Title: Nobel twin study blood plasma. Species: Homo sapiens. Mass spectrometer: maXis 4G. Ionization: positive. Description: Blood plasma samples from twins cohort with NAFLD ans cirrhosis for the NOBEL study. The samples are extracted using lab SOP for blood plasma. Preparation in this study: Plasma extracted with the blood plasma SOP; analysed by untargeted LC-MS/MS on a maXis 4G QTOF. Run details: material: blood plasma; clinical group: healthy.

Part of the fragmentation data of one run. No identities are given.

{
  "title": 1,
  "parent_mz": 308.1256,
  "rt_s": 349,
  "mz_array": [104.108, 112.989, 118.094, 120.078, 123.076, 125.096, 167.073, 177.084, 177.132, 180.180, 198.999, 213.152, 223.061, 231.098, 249.151, 251.019, 252.144, 260.996, 293.179, 294.169, 298.116, 308.129],
  "intensity_array": [7, 5, 7, 4, 4, 6, 3, 4, 4, 4, 5, 3, 5, 6, 4, 5, 10, 5, 3, 7, 9, 100]
}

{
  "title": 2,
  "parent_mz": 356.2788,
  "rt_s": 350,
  "mz_array": [85.026, 97.065, 97.104, 98.104, 107.080, 120.882, 126.100, 127.114, 144.102, 157.018, 201.064, 203.173, 205.073, 231.103, 262.258, 286.129, 297.205, 298.211, 319.193, 329.110, 337.223, 356.280],
  "intensity_array": [19, 4, 6, 3, 3, 3, 3, 3, 3, 3, 3, 3, 2, 4, 2, 3, 6, 3, 2, 3, 2, 100]
}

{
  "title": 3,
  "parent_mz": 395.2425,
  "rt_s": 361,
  "mz_array": [148.123, 175.114, 188.084, 203.105, 259.168, 260.172, 261.172, 262.171, 363.679, 395.237],
  "intensity_array": [2, 2, 5, 21, 100, 21, 4, 2, 2, 3]
}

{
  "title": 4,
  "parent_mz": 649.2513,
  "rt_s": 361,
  "mz_array": [177.103, 187.078, 188.089, 198.112, 200.105, 205.094, 215.083, 239.118, 240.124, 271.145, 283.106, 299.139, 300.145, 301.112, 315.100, 401.165, 453.193, 513.218, 631.253, 643.339, 647.273, 649.254],
  "intensity_array": [6, 6, 7, 7, 6, 6, 5, 8, 8, 5, 6, 100, 27, 9, 8, 6, 6, 8, 6, 5, 47, 13]
}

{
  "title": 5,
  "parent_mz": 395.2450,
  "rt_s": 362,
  "mz_array": [135.080, 138.105, 188.076, 203.109, 204.930, 207.146, 211.145, 244.157, 259.170, 260.138, 260.165, 264.091, 269.105, 277.141, 314.970, 316.131, 323.018, 331.264, 347.183, 375.148, 377.224, 393.265],
  "intensity_array": [8, 9, 12, 8, 8, 13, 8, 9, 100, 8, 11, 7, 9, 7, 9, 11, 11, 6, 9, 10, 9, 23]
}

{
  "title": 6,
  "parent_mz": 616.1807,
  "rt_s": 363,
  "mz_array": [104.048, 165.926, 171.935, 199.022, 280.127, 309.951, 332.162, 373.971, 393.960, 453.130, 484.128, 493.251, 497.134, 498.146, 499.149, 500.997, 503.004, 557.161, 558.166, 613.314, 614.167, 616.177],
  "intensity_array": [9, 12, 11, 9, 9, 13, 9, 9, 13, 10, 11, 9, 27, 49, 24, 9, 11, 59, 18, 9, 11, 100]
}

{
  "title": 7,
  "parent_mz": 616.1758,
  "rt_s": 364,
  "mz_array": [166.955, 214.081, 220.999, 246.916, 256.135, 265.012, 268.983, 269.940, 332.944, 361.251, 365.231, 432.147, 497.150, 498.151, 500.261, 528.128, 557.158, 559.169, 597.546, 614.183, 614.444, 616.178],
  "intensity_array": [15, 14, 14, 15, 15, 18, 16, 14, 16, 15, 14, 15, 30, 71, 25, 19, 75, 24, 14, 22, 16, 100]
}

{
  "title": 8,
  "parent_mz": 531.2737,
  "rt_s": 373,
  "mz_array": [81.033, 117.067, 118.086, 119.085, 120.088, 129.055, 133.065, 135.080, 243.102, 263.127, 307.117, 397.200, 398.209, 411.179, 415.212, 531.274],
  "intensity_array": [2, 2, 3, 100, 12, 3, 12, 4, 2, 11, 3, 3, 2, 2, 2, 16]
}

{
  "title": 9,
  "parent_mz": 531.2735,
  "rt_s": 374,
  "mz_array": [81.034, 117.068, 118.087, 119.086, 125.098, 133.064, 135.076, 144.984, 147.058, 179.180, 199.111, 224.158, 252.059, 263.123, 308.114, 341.059, 397.198, 415.205, 432.699, 437.193, 529.215, 531.272],
  "intensity_array": [6, 6, 10, 100, 6, 12, 9, 6, 5, 7, 9, 5, 5, 6, 5, 5, 11, 8, 6, 12, 5, 10]
}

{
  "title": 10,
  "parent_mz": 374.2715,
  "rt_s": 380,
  "mz_array": [77.002, 78.010, 93.071, 94.031, 95.027, 95.083, 146.032, 163.148, 196.107, 203.172, 215.064, 216.963, 231.138, 283.045, 308.192, 319.267, 326.070, 331.851, 338.252, 372.243, 372.309, 374.272],
  "intensity_array": [28, 5, 8, 100, 5, 9, 4, 6, 7, 5, 6, 5, 6, 5, 8, 7, 6, 5, 7, 6, 13, 40]
}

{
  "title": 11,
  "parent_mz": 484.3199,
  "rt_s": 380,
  "mz_array": [125.017, 127.032, 129.050, 137.127, 164.929, 185.097, 186.107, 335.247, 336.258, 381.261, 424.202, 429.100, 434.171, 440.329, 441.333, 442.341, 443.318, 446.207, 447.203, 458.216, 480.674, 484.320],
  "intensity_array": [7, 16, 6, 7, 11, 15, 15, 19, 11, 13, 9, 12, 8, 100, 44, 7, 8, 22, 12, 9, 7, 75]
}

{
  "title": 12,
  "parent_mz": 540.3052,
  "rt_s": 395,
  "mz_array": [81.068, 86.097, 104.107, 105.109, 124.084, 125.000, 166.063, 175.986, 177.993, 184.072, 202.104, 223.065, 236.253, 335.257, 357.237, 481.235, 482.248, 524.321, 537.298, 537.797, 538.293, 540.309],
  "intensity_array": [4, 6, 100, 6, 5, 26, 8, 5, 4, 88, 4, 5, 6, 9, 5, 43, 19, 10, 8, 9, 7, 82]
}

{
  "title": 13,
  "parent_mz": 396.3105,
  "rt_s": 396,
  "mz_array": [85.027, 85.058, 95.013, 134.991, 151.034, 154.974, 176.080, 178.224, 194.886, 242.121, 280.176, 283.178, 293.147, 306.215, 335.010, 335.127, 335.250, 336.167, 349.155, 391.189, 394.299, 396.307],
  "intensity_array": [21, 12, 10, 12, 14, 10, 11, 9, 11, 10, 10, 9, 9, 9, 11, 10, 12, 13, 12, 10, 9, 100]
}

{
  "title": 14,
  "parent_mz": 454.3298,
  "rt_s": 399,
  "mz_array": [85.098, 104.106, 116.018, 141.091, 184.071, 185.074, 189.162, 208.921, 216.071, 262.894, 311.257, 312.305, 323.107, 366.269, 377.236, 411.218, 411.766, 431.689, 447.836, 452.280, 452.325, 454.323],
  "intensity_array": [19, 84, 16, 21, 43, 37, 19, 16, 21, 14, 92, 20, 15, 24, 15, 19, 28, 18, 20, 34, 39, 100]
}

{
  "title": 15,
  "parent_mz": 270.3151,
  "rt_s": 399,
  "mz_array": [95.086, 97.026, 107.087, 111.078, 113.096, 123.118, 124.117, 131.000, 139.070, 156.977, 158.190, 163.149, 167.066, 200.147, 208.963, 210.083, 224.038, 235.158, 238.105, 265.141, 268.230, 270.317],
  "intensity_array": [4, 1, 3, 3, 2, 3, 2, 2, 2, 2, 16, 2, 1, 2, 2, 1, 2, 2, 2, 2, 3, 100]
}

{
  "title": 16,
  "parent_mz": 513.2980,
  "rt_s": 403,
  "mz_array": [86.095, 104.106, 109.065, 127.104, 146.984, 176.991, 184.073, 185.101, 217.033, 311.258, 335.288, 357.656, 361.255, 451.267, 457.231, 458.239, 466.344, 467.347, 477.320, 510.335, 511.323, 513.302],
  "intensity_array": [24, 52, 6, 7, 14, 7, 31, 10, 13, 11, 11, 7, 7, 8, 100, 17, 11, 8, 8, 12, 19, 25]
}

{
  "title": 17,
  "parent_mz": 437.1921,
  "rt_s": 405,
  "mz_array": [109.105, 127.004, 130.089, 137.096, 170.164, 178.136, 193.133, 199.122, 218.119, 315.305, 325.156, 338.992, 380.278, 409.739, 416.315, 417.254, 417.314, 421.242, 435.147, 435.274, 435.312, 437.194],
  "intensity_array": [13, 10, 13, 11, 12, 12, 11, 13, 10, 14, 11, 11, 13, 13, 13, 13, 19, 11, 14, 13, 14, 100]
}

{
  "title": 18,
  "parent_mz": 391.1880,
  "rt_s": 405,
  "mz_array": [105.001, 105.071, 111.075, 149.098, 157.080, 190.924, 193.059, 200.201, 211.138, 264.275, 288.971, 297.132, 301.187, 314.900, 317.131, 345.139, 349.171, 353.150, 356.185, 371.121, 389.232, 391.191],
  "intensity_array": [8, 21, 7, 7, 8, 10, 7, 9, 6, 6, 7, 8, 8, 7, 8, 7, 10, 12, 8, 7, 85, 100]
}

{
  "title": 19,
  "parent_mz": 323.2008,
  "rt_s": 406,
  "mz_array": [131.084, 153.053, 163.114, 173.134, 181.122, 191.108, 209.116, 219.135, 237.114, 238.101, 238.119, 251.120, 257.161, 257.226, 269.138, 285.110, 290.185, 293.173, 303.229, 313.178, 321.204, 321.237],
  "intensity_array": [16, 54, 20, 25, 10, 14, 100, 13, 59, 11, 16, 11, 13, 10, 28, 10, 15, 10, 13, 11, 12, 12]
}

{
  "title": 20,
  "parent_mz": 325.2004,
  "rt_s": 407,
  "mz_array": [79.053, 111.042, 125.058, 127.038, 153.010, 153.054, 181.048, 181.120, 191.105, 192.111, 209.082, 209.115, 210.120, 237.111, 238.112, 269.139, 276.146, 279.223, 289.179, 293.178, 294.170, 325.202],
  "intensity_array": [3, 9, 5, 3, 3, 9, 6, 5, 10, 3, 4, 100, 15, 83, 11, 69, 3, 3, 8, 23, 6, 51]
}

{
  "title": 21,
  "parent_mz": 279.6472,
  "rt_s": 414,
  "mz_array": [81.068, 85.103, 86.052, 86.095, 95.082, 107.085, 112.990, 121.100, 124.049, 125.002, 166.060, 184.048, 184.071, 185.152, 190.958, 210.973, 223.130, 223.192, 233.132, 240.099, 249.150, 278.119],
  "intensity_array": [57, 55, 45, 38, 71, 60, 37, 36, 33, 85, 43, 40, 100, 36, 45, 44, 39, 45, 35, 71, 43, 35]
}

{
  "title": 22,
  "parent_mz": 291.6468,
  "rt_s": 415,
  "mz_array": [86.095, 104.107, 105.069, 136.930, 139.030, 162.096, 180.961, 181.021, 184.073, 185.044, 187.010, 205.054, 206.109, 212.214, 233.152, 236.988, 240.100, 241.099, 245.973, 249.184, 274.125, 275.196],
  "intensity_array": [52, 41, 13, 14, 12, 10, 14, 20, 74, 10, 14, 13, 10, 16, 12, 10, 100, 16, 11, 42, 11, 13]
}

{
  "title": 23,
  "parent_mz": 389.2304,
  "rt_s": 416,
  "mz_array": [120.914, 123.086, 137.056, 149.022, 167.039, 208.972, 210.975, 225.124, 234.173, 254.125, 295.232, 307.076, 316.045, 319.178, 332.072, 341.119, 341.173, 346.223, 348.146, 354.097, 370.754, 389.233],
  "intensity_array": [7, 8, 5, 7, 5, 4, 9, 5, 5, 6, 4, 6, 7, 4, 5, 6, 5, 6, 9, 6, 7, 100]
}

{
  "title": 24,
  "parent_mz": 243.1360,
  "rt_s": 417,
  "mz_array": [85.063, 143.955, 144.994, 154.085, 169.128, 185.987, 191.829, 201.000, 243.134],
  "intensity_array": [5, 3, 4, 4, 6, 4, 5, 5, 100]
}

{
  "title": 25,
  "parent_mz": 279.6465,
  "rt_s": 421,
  "mz_array": [81.068, 86.096, 104.109, 112.989, 118.919, 125.000, 130.027, 131.001, 136.930, 149.012, 162.945, 167.049, 180.957, 184.073, 185.076, 192.957, 210.970, 216.978, 236.981, 240.097, 244.024, 250.113],
  "intensity_array": [17, 30, 33, 32, 30, 19, 10, 12, 28, 13, 32, 10, 26, 100, 12, 12, 11, 17, 17, 25, 11, 15]
}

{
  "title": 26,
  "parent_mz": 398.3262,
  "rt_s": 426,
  "mz_array": [81.070, 85.028, 142.112, 144.105, 160.993, 181.160, 241.117, 267.135, 268.154, 294.039, 300.959, 313.212, 324.973, 327.078, 339.935, 340.161, 340.262, 366.992, 379.315, 387.155, 396.187, 398.327],
  "intensity_array": [3, 38, 4, 3, 3, 4, 3, 4, 4, 4, 4, 4, 4, 4, 3, 4, 6, 3, 9, 4, 4, 100]
}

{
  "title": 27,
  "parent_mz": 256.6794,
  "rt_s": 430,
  "mz_array": [83.084, 85.100, 97.099, 121.100, 127.032, 129.018, 129.051, 153.011, 153.048, 157.158, 171.024, 173.164, 186.105, 204.008, 230.095, 232.092, 237.141, 238.138, 239.160, 248.175, 249.176, 251.155],
  "intensity_array": [16, 36, 14, 13, 100, 13, 19, 14, 22, 13, 59, 19, 26, 12, 81, 19, 35, 13, 13, 99, 21, 23]
}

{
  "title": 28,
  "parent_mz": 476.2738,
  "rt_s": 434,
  "mz_array": [120.967, 173.133, 210.967, 236.162, 243.145, 297.117, 313.066, 313.209, 313.272, 314.280, 323.203, 353.195, 371.725, 377.325, 381.284, 415.221, 418.306, 433.234, 434.231, 441.346, 443.221, 476.277],
  "intensity_array": [8, 7, 5, 5, 7, 5, 8, 6, 37, 9, 5, 5, 5, 5, 6, 9, 5, 60, 29, 7, 5, 100]
}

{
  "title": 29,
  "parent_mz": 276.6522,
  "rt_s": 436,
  "mz_array": [85.100, 104.104, 112.991, 118.918, 125.130, 136.930, 149.013, 162.947, 163.017, 180.955, 183.838, 184.071, 198.963, 224.105, 237.149, 240.095, 244.952, 256.002, 268.148, 272.991, 274.018],
  "intensity_array": [52, 56, 44, 47, 23, 59, 29, 18, 29, 28, 30, 68, 24, 40, 94, 24, 24, 34, 100, 46, 36]
}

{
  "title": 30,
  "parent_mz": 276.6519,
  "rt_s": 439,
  "mz_array": [81.065, 85.101, 86.095, 109.099, 112.989, 118.921, 123.117, 124.997, 134.069, 154.939, 167.155, 172.953, 184.070, 185.075, 192.957, 198.971, 210.973, 228.978, 241.100, 244.026, 246.995, 272.188],
  "intensity_array": [46, 53, 38, 29, 47, 44, 37, 62, 55, 26, 38, 31, 72, 33, 49, 74, 100, 49, 32, 50, 33, 38]
}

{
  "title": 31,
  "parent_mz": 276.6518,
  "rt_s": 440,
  "mz_array": [77.004, 95.086, 104.106, 105.068, 109.104, 112.985, 147.112, 149.036, 172.953, 179.145, 184.077, 190.963, 192.957, 198.962, 210.962, 225.159, 228.983, 229.994, 230.995, 257.008, 274.009, 275.129],
  "intensity_array": [73, 64, 95, 39, 56, 79, 51, 71, 64, 53, 100, 38, 44, 79, 53, 48, 73, 35, 39, 35, 68, 48]
}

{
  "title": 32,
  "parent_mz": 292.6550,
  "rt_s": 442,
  "mz_array": [86.094, 95.084, 104.106, 112.991, 118.920, 131.001, 136.931, 158.039, 162.946, 167.040, 180.962, 184.073, 192.957, 210.968, 219.210, 226.949, 228.979, 237.187, 240.102, 248.010, 254.119, 287.147],
  "intensity_array": [18, 11, 49, 42, 11, 19, 14, 13, 50, 11, 14, 100, 27, 14, 11, 11, 18, 12, 72, 11, 17, 12]
}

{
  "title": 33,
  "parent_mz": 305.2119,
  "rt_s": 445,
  "mz_array": [146.112, 157.082, 161.096, 179.106, 180.110, 193.084, 217.160, 218.160, 219.176, 220.184, 222.182, 232.183, 235.169, 236.166, 263.142, 263.202, 264.205, 283.174, 289.271, 303.152, 303.227, 305.212],
  "intensity_array": [4, 4, 6, 8, 4, 4, 22, 4, 11, 5, 5, 7, 22, 5, 5, 39, 13, 4, 5, 5, 7, 100]
}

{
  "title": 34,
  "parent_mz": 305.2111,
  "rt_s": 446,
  "mz_array": [103.022, 123.116, 137.097, 141.090, 148.043, 161.096, 187.112, 189.126, 204.048, 217.159, 220.174, 232.136, 232.184, 233.190, 235.167, 240.096, 259.057, 259.166, 263.201, 264.204, 265.207, 305.212],
  "intensity_array": [5, 5, 9, 4, 5, 13, 5, 7, 5, 22, 6, 5, 13, 9, 20, 6, 7, 7, 79, 32, 5, 100]
}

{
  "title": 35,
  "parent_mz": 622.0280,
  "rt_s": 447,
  "mz_array": [104.107, 205.196, 217.034, 225.929, 232.923, 246.925, 264.220, 265.010, 269.944, 287.946, 289.944, 339.295, 356.116, 414.959, 441.236, 455.995, 477.996, 540.000, 558.019, 566.333, 603.301, 622.031],
  "intensity_array": [15, 5, 5, 10, 9, 5, 4, 5, 7, 6, 8, 8, 5, 4, 12, 6, 9, 11, 6, 6, 5, 100]
}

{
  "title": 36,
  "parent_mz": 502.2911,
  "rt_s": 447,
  "mz_array": [79.053, 86.094, 161.134, 186.077, 188.107, 195.005, 335.183, 339.291, 340.292, 401.735, 407.684, 441.239, 442.235, 443.259, 459.251, 460.252, 476.230, 478.227, 478.763, 491.346, 499.345, 502.294],
  "intensity_array": [6, 6, 7, 14, 7, 10, 9, 12, 9, 6, 6, 17, 7, 6, 62, 12, 8, 6, 11, 8, 8, 100]
}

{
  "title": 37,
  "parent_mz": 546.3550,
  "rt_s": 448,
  "mz_array": [104.080, 104.106, 146.978, 184.075, 185.085, 189.094, 339.291, 361.260, 390.138, 424.057, 438.306, 475.214, 475.990, 485.264, 486.253, 523.270, 526.505, 528.356, 543.282, 544.273, 544.339, 546.356],
  "intensity_array": [5, 46, 5, 100, 6, 5, 7, 6, 5, 5, 5, 7, 5, 19, 5, 6, 7, 14, 9, 5, 63, 78]
}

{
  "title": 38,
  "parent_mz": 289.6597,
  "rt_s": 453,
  "mz_array": [86.097, 125.004, 158.012, 165.030, 175.147, 178.920, 184.075, 196.928, 214.948, 217.082, 237.992, 240.099, 254.962, 256.004, 259.992, 261.125, 269.150, 272.992, 274.013, 278.160, 278.709, 279.769],
  "intensity_array": [15, 17, 16, 20, 16, 15, 76, 23, 15, 18, 19, 100, 15, 28, 15, 17, 43, 27, 17, 26, 24, 15]
}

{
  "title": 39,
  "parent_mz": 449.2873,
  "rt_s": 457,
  "mz_array": [85.030, 95.085, 145.095, 187.148, 215.088, 220.093, 231.926, 241.193, 243.898, 259.150, 285.171, 290.166, 307.113, 317.252, 387.193, 389.266, 413.225, 429.338, 431.313, 447.316, 447.365, 449.286],
  "intensity_array": [6, 6, 8, 7, 6, 6, 8, 7, 6, 6, 7, 12, 7, 7, 6, 7, 6, 24, 7, 11, 16, 100]
}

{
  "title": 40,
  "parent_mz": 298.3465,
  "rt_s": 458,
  "mz_array": [95.085, 113.064, 137.130, 141.126, 149.013, 153.097, 169.086, 173.136, 184.072, 186.218, 193.161, 228.003, 242.125, 243.195, 263.237, 268.143, 280.231, 282.273, 283.050, 284.156, 288.204, 298.344],
  "intensity_array": [9, 4, 5, 5, 6, 5, 5, 5, 5, 7, 5, 5, 5, 4, 8, 6, 5, 5, 6, 6, 7, 100]
}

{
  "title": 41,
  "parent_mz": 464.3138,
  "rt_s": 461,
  "mz_array": [111.116, 140.005, 142.030, 155.013, 159.954, 173.019, 208.956, 227.129, 287.249, 292.300, 293.298, 310.312, 327.289, 373.270, 390.272, 416.792, 421.273, 423.296, 424.194, 446.308, 447.359, 464.316],
  "intensity_array": [3, 3, 4, 3, 3, 5, 3, 3, 3, 40, 7, 15, 3, 4, 8, 3, 4, 5, 3, 11, 5, 100]
}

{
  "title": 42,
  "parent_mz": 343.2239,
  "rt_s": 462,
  "mz_array": [83.020, 83.085, 85.068, 110.105, 123.116, 124.999, 129.019, 184.072, 193.151, 223.245, 230.969, 239.994, 282.155, 296.156, 296.958, 301.085, 303.220, 305.159, 326.222, 341.158, 341.251, 343.226],
  "intensity_array": [5, 6, 7, 6, 6, 5, 5, 10, 6, 5, 8, 5, 5, 5, 6, 7, 6, 5, 6, 5, 14, 100]
}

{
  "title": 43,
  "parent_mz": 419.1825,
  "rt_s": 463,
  "mz_array": [136.924, 155.009, 165.090, 171.992, 184.071, 189.026, 215.109, 227.992, 254.105, 285.102, 306.065, 341.260, 359.190, 367.196, 395.035, 399.144, 399.326, 406.850, 416.859, 417.283, 417.307, 419.183],
  "intensity_array": [5, 14, 3, 3, 3, 3, 3, 3, 3, 4, 4, 5, 3, 4, 3, 4, 3, 4, 4, 3, 4, 100]
}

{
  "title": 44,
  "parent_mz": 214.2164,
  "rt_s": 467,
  "mz_array": [85.103, 93.068, 111.078, 131.930, 140.981, 152.974, 170.198, 170.953, 173.035, 173.132, 177.163, 181.124, 195.172, 211.030, 214.217],
  "intensity_array": [9, 10, 10, 14, 12, 7, 10, 5, 11, 7, 26, 19, 20, 14, 100]
}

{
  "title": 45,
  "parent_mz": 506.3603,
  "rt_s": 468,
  "mz_array": [86.095, 104.106, 105.109, 124.999, 166.064, 181.026, 184.071, 185.071, 240.100, 504.340, 506.362],
  "intensity_array": [16, 71, 5, 19, 11, 8, 47, 3, 7, 2, 100]
}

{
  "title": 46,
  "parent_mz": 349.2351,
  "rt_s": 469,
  "mz_array": [95.089, 104.112, 143.088, 147.082, 159.118, 176.895, 185.134, 239.202, 248.148, 249.107, 250.039, 287.232, 296.879, 309.221, 311.239, 315.229, 329.180, 331.221, 333.299, 347.186, 347.266, 349.235],
  "intensity_array": [10, 7, 8, 9, 8, 7, 7, 8, 7, 8, 7, 9, 7, 9, 6, 11, 6, 7, 14, 14, 7, 100]
}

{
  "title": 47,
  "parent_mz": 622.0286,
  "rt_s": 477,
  "mz_array": [133.102, 176.029, 176.977, 184.074, 212.918, 225.931, 229.926, 245.937, 246.915, 274.935, 283.024, 288.937, 292.921, 316.944, 341.095, 352.956, 393.967, 475.992, 540.004, 619.421, 620.382, 622.027],
  "intensity_array": [4, 4, 4, 13, 4, 5, 6, 6, 5, 5, 5, 7, 4, 5, 4, 5, 4, 6, 18, 9, 4, 100]
}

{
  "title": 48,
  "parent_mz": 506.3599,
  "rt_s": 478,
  "mz_array": [86.096, 104.106, 105.110, 121.098, 122.026, 122.066, 124.997, 134.104, 151.986, 159.119, 184.074, 191.034, 240.098, 322.823, 379.178, 380.820, 445.232, 461.260, 462.291, 487.343, 504.302, 506.363],
  "intensity_array": [31, 83, 24, 12, 19, 12, 27, 13, 11, 12, 75, 12, 23, 11, 13, 13, 14, 14, 15, 18, 19, 100]
}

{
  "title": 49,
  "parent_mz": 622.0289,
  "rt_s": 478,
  "mz_array": [104.108, 154.970, 165.048, 184.076, 186.963, 212.910, 243.944, 283.016, 290.931, 309.902, 377.013, 415.988, 477.994, 539.958, 540.002, 558.004, 573.144, 603.416, 619.221, 619.322, 619.413, 622.029],
  "intensity_array": [4, 4, 4, 7, 4, 6, 4, 6, 7, 4, 4, 5, 7, 9, 12, 7, 5, 4, 5, 5, 9, 100]
}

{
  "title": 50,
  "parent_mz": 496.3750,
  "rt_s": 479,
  "mz_array": [86.095, 104.106, 105.103, 124.998, 166.061, 181.026, 184.073, 187.113, 195.099, 240.105, 249.180, 254.071, 293.205, 358.683, 421.261, 421.359, 443.061, 463.196, 470.268, 493.318, 494.361, 496.368],
  "intensity_array": [20, 72, 4, 18, 10, 18, 67, 6, 6, 6, 4, 4, 5, 5, 5, 5, 5, 4, 4, 11, 100, 99]
}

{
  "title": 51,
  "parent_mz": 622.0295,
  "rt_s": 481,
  "mz_array": [147.102, 149.019, 150.031, 184.073, 227.893, 228.914, 246.920, 254.198, 267.940, 269.173, 269.933, 477.971, 499.356, 540.008, 561.305, 596.024, 619.164, 619.312, 619.407, 619.427, 620.320, 622.031],
  "intensity_array": [4, 4, 4, 12, 4, 4, 6, 4, 6, 5, 6, 6, 7, 12, 5, 4, 5, 26, 4, 5, 10, 100]
}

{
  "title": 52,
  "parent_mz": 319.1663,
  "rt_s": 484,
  "mz_array": [84.959, 123.043, 124.958, 133.106, 140.066, 151.008, 165.091, 169.155, 171.119, 195.065, 223.096, 231.206, 237.026, 240.098, 247.239, 257.247, 265.953, 274.176, 299.032, 300.138, 309.663, 319.168],
  "intensity_array": [12, 18, 14, 13, 13, 9, 9, 9, 12, 8, 11, 7, 16, 25, 10, 14, 11, 12, 12, 9, 12, 100]
}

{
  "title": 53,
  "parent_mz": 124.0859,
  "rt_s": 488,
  "mz_array": [80.059, 84.942, 124.087],
  "intensity_array": [10, 7, 100]
}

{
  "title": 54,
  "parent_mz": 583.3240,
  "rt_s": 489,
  "mz_array": [86.095, 95.084, 104.106, 124.999, 155.011, 181.083, 184.071, 211.147, 317.066, 338.657, 341.307, 402.990, 421.272, 422.275, 455.362, 506.360, 524.372, 536.194, 565.305, 580.394, 580.452, 583.333],
  "intensity_array": [18, 17, 37, 34, 94, 26, 58, 15, 26, 14, 100, 14, 42, 23, 20, 27, 47, 16, 33, 33, 15, 21]
}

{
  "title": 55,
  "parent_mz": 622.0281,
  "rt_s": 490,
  "mz_array": [104.106, 140.067, 151.073, 176.988, 228.076, 274.929, 283.020, 285.950, 302.964, 341.303, 343.221, 357.057, 443.258, 465.239, 475.996, 479.308, 496.222, 514.352, 540.012, 541.012, 558.016, 622.030],
  "intensity_array": [9, 6, 7, 7, 5, 5, 9, 6, 4, 10, 5, 6, 7, 5, 5, 6, 4, 5, 12, 5, 4, 100]
}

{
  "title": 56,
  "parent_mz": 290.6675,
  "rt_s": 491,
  "mz_array": [99.114, 104.106, 112.992, 167.039, 181.088, 182.088, 184.076, 185.077, 211.977, 225.093, 228.200, 228.977, 254.993, 255.991, 256.026, 272.867, 272.997, 275.240, 277.179, 285.022, 289.060, 289.130],
  "intensity_array": [45, 50, 34, 41, 41, 40, 48, 32, 45, 39, 52, 36, 100, 35, 80, 34, 34, 36, 35, 34, 35, 32]
}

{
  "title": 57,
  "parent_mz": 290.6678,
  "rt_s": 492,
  "mz_array": [79.052, 81.068, 83.084, 85.097, 95.083, 102.094, 104.105, 114.997, 121.099, 130.999, 136.925, 184.070, 198.964, 216.940, 219.873, 228.993, 232.115, 249.159, 253.101, 257.227, 269.743, 281.818],
  "intensity_array": [42, 59, 37, 42, 40, 30, 63, 37, 37, 37, 37, 100, 24, 27, 55, 48, 57, 23, 42, 38, 48, 42]
}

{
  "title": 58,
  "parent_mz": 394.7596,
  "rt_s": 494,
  "mz_array": [121.018, 123.112, 159.044, 184.075, 198.964, 240.100, 255.095, 257.083, 257.126, 282.162, 290.793, 290.849, 291.165, 292.834, 299.671, 300.172, 300.674, 301.175, 345.202, 361.244, 376.174, 392.278],
  "intensity_array": [28, 25, 30, 41, 25, 36, 25, 24, 24, 27, 27, 27, 78, 25, 100, 26, 24, 47, 26, 29, 24, 30]
}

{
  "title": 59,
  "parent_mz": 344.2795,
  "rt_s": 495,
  "mz_array": [84.961, 106.050, 143.073, 151.059, 161.133, 184.073, 190.780, 201.017, 202.790, 205.179, 226.164, 237.016, 239.072, 249.256, 264.036, 291.170, 301.236, 307.126, 326.265, 327.240, 333.115, 344.283],
  "intensity_array": [10, 100, 15, 13, 10, 14, 11, 13, 9, 10, 13, 9, 11, 11, 16, 13, 15, 11, 9, 12, 12, 63]
}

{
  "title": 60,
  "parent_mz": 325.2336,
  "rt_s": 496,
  "mz_array": [79.053, 83.086, 123.119, 137.133, 151.146, 162.094, 163.116, 165.005, 167.041, 184.071, 206.192, 233.125, 263.191, 285.220, 291.176, 291.234, 293.213, 306.276, 307.288, 323.142, 323.253, 325.235],
  "intensity_array": [6, 8, 6, 7, 5, 6, 6, 6, 8, 7, 6, 7, 6, 9, 11, 7, 16, 14, 6, 6, 10, 100]
}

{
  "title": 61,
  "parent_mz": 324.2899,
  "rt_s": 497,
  "mz_array": [80.947, 125.135, 133.100, 136.931, 147.123, 166.096, 178.165, 191.142, 193.191, 201.863, 221.886, 237.110, 240.071, 246.235, 251.117, 259.211, 283.165, 307.265, 314.188, 321.252, 322.239, 324.291],
  "intensity_array": [9, 7, 12, 11, 9, 9, 10, 8, 9, 8, 9, 11, 8, 8, 8, 10, 8, 13, 10, 8, 18, 100]
}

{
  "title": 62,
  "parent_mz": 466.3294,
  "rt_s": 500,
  "mz_array": [98.986, 121.099, 155.009, 165.092, 166.095, 167.099, 223.062, 247.169, 263.208, 273.178, 294.318, 295.320, 297.220, 312.324, 411.356, 425.303, 427.324, 429.336, 431.180, 448.321, 450.327, 466.331],
  "intensity_array": [5, 4, 6, 4, 5, 3, 5, 4, 4, 5, 29, 18, 4, 12, 3, 8, 4, 10, 4, 6, 12, 100]
}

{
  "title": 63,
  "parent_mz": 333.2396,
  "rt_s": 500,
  "mz_array": [95.087, 108.047, 115.969, 121.056, 121.101, 125.053, 148.062, 157.940, 173.133, 179.068, 261.187, 279.161, 295.272, 311.908, 313.291, 315.196, 321.170, 322.752, 331.227, 331.281, 331.308, 333.241],
  "intensity_array": [5, 9, 6, 8, 7, 6, 6, 5, 5, 6, 6, 11, 6, 6, 9, 8, 8, 10, 7, 10, 10, 100]
}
